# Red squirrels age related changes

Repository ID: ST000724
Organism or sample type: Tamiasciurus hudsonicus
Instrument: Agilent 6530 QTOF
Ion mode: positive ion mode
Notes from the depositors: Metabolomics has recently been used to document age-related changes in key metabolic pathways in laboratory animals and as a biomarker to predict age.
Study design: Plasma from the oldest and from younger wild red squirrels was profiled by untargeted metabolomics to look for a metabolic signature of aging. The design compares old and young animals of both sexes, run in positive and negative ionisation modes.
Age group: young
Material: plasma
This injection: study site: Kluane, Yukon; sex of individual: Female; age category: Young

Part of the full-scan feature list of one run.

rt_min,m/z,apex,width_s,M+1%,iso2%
28.57,897.994,2.7e3,3,-,-
28.58,938.009,2.7e3,48,-,-
28.58,702.735,2.7e3,8,-,-
28.59,844.915,2.9e3,10,-,-
28.59,812.779,3.5e3,27,-,-
28.59,867.977,2.6e3,26,-,-
28.61,927.077,1.1e4,35,69,-
28.61,913.055,4.2e3,41,-,-
28.62,882.002,9.9e3,45,63,-
28.62,786.817,2.8e3,46,-,-
28.64,159.006,3.5e3,4,-,-
28.64,815.918,3.4e3,20,-,-
28.64,603.682,2.9e3,64,-,-
28.65,921.000,2.9e3,70,-,-
28.69,305.068,3.7e3,56,-,-
28.69,914.054,2.9e3,25,-,-
28.70,791.782,3.2e3,26,34,-
28.72,684.800,4.8e3,11,52,17
28.72,659.700,4.4e3,3,-,-
28.72,662.812,3.1e3,10,47,-
28.75,659.694,4.9e3,9,-,-
28.77,817.936,5.7e3,11,52,23
28.79,897.992,3.0e3,56,-,-
28.80,809.845,3.0e3,13,-,-
28.81,185.127,2.9e3,22,-,-
28.82,631.722,2.8e3,9,49,-
28.83,910.002,4.1e3,5,-,-
28.83,666.781,2.8e3,15,-,-
28.83,147.960,2.7e3,22,-,-
28.84,934.998,3.4e3,21,-,-
28.85,685.720,5.0e3,8,49,-
28.86,919.025,3.9e3,38,-,-
28.90,933.997,5.3e3,24,-,-
28.91,167.079,3.3e3,41,-,-
29.05,923.248,3.6e3,4,-,-
29.12,949.999,4.9e3,60,-,-
29.15,896.992,5.9e3,55,-,-
29.15,951.004,3.1e3,51,-,-
29.15,945.086,2.7e3,45,73,-
29.20,895.987,9.6e3,55,-,-
29.20,894.956,3.2e3,15,-,-
29.20,928.046,3.9e3,28,-,-
29.22,683.741,3.0e3,7,-,-
29.26,660.794,5.4e3,9,57,-
29.27,638.804,4.8e3,9,50,15
29.28,167.077,3.3e3,6,-,-
29.30,685.723,3.5e3,29,49,-
29.35,870.943,5.6e3,14,-,-
29.40,871.945,3.5e3,14,39,-
29.46,957.070,2.6e3,26,-,-
29.47,927.046,3.9e3,6,-,-
29.53,697.760,3.2e3,15,55,-
29.55,185.126,2.7e3,32,-,-
29.59,927.036,3.4e3,7,-,-
29.60,723.922,3.2e3,9,-,-
29.61,695.878,3.5e3,10,60,-
29.81,698.819,2.8e3,16,54,-
